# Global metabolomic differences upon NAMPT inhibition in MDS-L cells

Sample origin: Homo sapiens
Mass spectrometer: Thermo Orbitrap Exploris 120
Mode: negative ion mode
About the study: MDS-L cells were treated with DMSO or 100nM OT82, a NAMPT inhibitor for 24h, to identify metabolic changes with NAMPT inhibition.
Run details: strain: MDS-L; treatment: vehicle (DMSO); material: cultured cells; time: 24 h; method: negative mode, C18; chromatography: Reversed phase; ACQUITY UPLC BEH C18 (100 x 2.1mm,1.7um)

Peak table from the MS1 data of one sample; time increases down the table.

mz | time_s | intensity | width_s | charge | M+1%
642.774 | 37 | 2.2e5 | 2 | - | -
203.056 | 37 | 1.2e5 | 2 | - | -
446.820 | 37 | 3.4e5 | 4 | - | -
280.451 | 37 | 3.3e5 | 2 | - | -
603.965 | 37 | 2.5e5 | 2 | - | -
629.896 | 37 | 2.4e5 | 3 | - | -
545.795 | 37 | 2.2e5 | 4 | - | -
148.050 | 37 | 1.1e5 | 3 | - | -
722.778 | 38 | 3.5e5 | 1 | - | -
80.975 | 38 | 3.0e5 | 5 | - | -
433.943 | 38 | 3.0e5 | 2 | - | -
286.843 | 38 | 2.6e5 | 4 | - | -
245.043 | 38 | 2.4e5 | 3 | - | -
867.897 | 38 | 2.2e5 | 2 | - | -
289.838 | 38 | 1.7e5 | 4 | - | -
132.030 | 38 | 3.9e5 | 2 | - | -
252.893 | 38 | 3.7e5 | 1 | - | -
220.033 | 38 | 2.9e5 | 1 | - | -
312.860 | 38 | 2.8e5 | 1 | - | -
164.839 | 38 | 2.6e5 | 2 | - | -
71.014 | 38 | 2.6e5 | 3 | - | -
229.012 | 38 | 2.3e5 | 4 | - | -
201.071 | 38 | 1.9e5 | 4 | - | -
354.828 | 38 | 2.8e5 | 1 | - | -
496.681 | 39 | 3.9e5 | 1 | - | -
448.716 | 39 | 3.8e5 | 1 | - | -
238.863 | 39 | 3.1e5 | 2 | - | -
523.631 | 39 | 3.2e5 | 1 | - | -
532.650 | 39 | 2.0e5 | 1 | - | -
222.916 | 40 | 3.3e5 | 2 | - | -
124.007 | 40 | 3.1e5 | 2 | - | -
128.035 | 40 | 2.4e5 | 3 | - | -
458.831 | 40 | 3.7e5 | 1 | - | -
540.834 | 40 | 3.1e5 | 1 | - | -
368.864 | 40 | 3.1e5 | 2 | - | -
604.845 | 40 | 3.9e5 | 1 | - | -
712.889 | 40 | 3.7e5 | 3 | - | -
482.875 | 40 | 3.5e5 | 2 | - | -
476.909 | 40 | 3.2e5 | 3 | - | -
186.957 | 40 | 2.8e5 | 3 | - | -
704.858 | 40 | 2.5e5 | 1 | - | -
564.859 | 40 | 2.1e5 | 5 | - | -
710.892 | 41 | 3.9e5 | 2 | - | -
356.890 | 41 | 2.7e5 | 5 | - | -
646.899 | 41 | 2.7e5 | 2 | - | -
518.917 | 41 | 3.8e5 | 4 | - | -
784.864 | 41 | 3.7e5 | 2 | - | -
564.878 | 41 | 3.1e5 | 2 | - | -
344.979 | 41 | 2.9e5 | 4 | - | -
410.901 | 41 | 2.7e5 | 3 | - | -
818.855 | 41 | 2.5e5 | 3 | - | -
770.848 | 41 | 2.5e5 | 3 | - | -
500.953 | 41 | 2.1e5 | 6 | - | -
254.944 | 41 | 1.8e5 | 3 | - | -
640.915 | 41 | 1.8e5 | 2 | - | -
644.863 | 41 | 1.7e5 | 2 | - | -
600.921 | 41 | 3.6e5 | 5 | - | -
254.926 | 41 | 3.5e5 | 4 | - | -
572.910 | 41 | 3.3e5 | 5 | - | -
506.937 | 41 | 3.3e5 | 4 | - | -
275.054 | 41 | 3.2e5 | 2 | - | -
734.937 | 41 | 3.0e5 | 4 | - | -
734.853 | 41 | 2.9e5 | 1 | - | -
418.950 | 41 | 2.7e5 | 6 | - | -
186.939 | 41 | 2.4e5 | 4 | - | -
548.865 | 41 | 2.4e5 | 2 | - | -
662.963 | 41 | 2.3e5 | 2 | - | -
806.830 | 41 | 2.1e5 | 2 | - | -
216.928 | 41 | 1.9e5 | 4 | - | -
668.929 | 41 | 3.8e5 | 5 | - | -
474.912 | 41 | 3.7e5 | 2 | - | -
588.904 | 41 | 3.6e5 | 4 | - | -
758.981 | 41 | 3.5e5 | 1 | - | -
596.955 | 41 | 3.4e5 | 6 | - | -
564.896 | 41 | 3.1e5 | 4 | - | -
610.949 | 41 | 3.0e5 | 4 | - | -
642.822 | 41 | 3.0e5 | 3 | - | -
644.884 | 41 | 2.8e5 | 4 | - | -
504.902 | 41 | 2.5e5 | 2 | - | -
678.975 | 41 | 2.4e5 | 5 | - | -
438.893 | 41 | 2.4e5 | 4 | - | -
529.970 | 41 | 2.3e5 | 6 | - | -
246.075 | 41 | 2.2e5 | 1 | - | -
457.018 | 41 | 2.2e5 | 4 | - | -
736.932 | 41 | 1.9e5 | 5 | - | -
654.913 | 41 | 1.8e5 | 4 | - | -
658.879 | 41 | 1.8e5 | 4 | - | -
424.898 | 42 | 3.7e5 | 5 | - | -
336.930 | 42 | 3.6e5 | 4 | - | -
687.007 | 42 | 3.4e5 | 3 | - | -
556.915 | 42 | 3.2e5 | 2 | - | -
528.947 | 42 | 3.2e5 | 6 | - | -
418.933 | 42 | 3.0e5 | 3 | - | -
670.906 | 42 | 2.4e5 | 5 | - | -
284.916 | 42 | 2.3e5 | 3 | - | -
840.900 | 42 | 2.2e5 | 5 | - | -
366.919 | 42 | 2.0e5 | 5 | - | -
520.896 | 42 | 2.0e5 | 4 | - | -
74.962 | 42 | 3.9e5 | 5 | - | -
594.892 | 42 | 3.4e5 | 5 | - | -
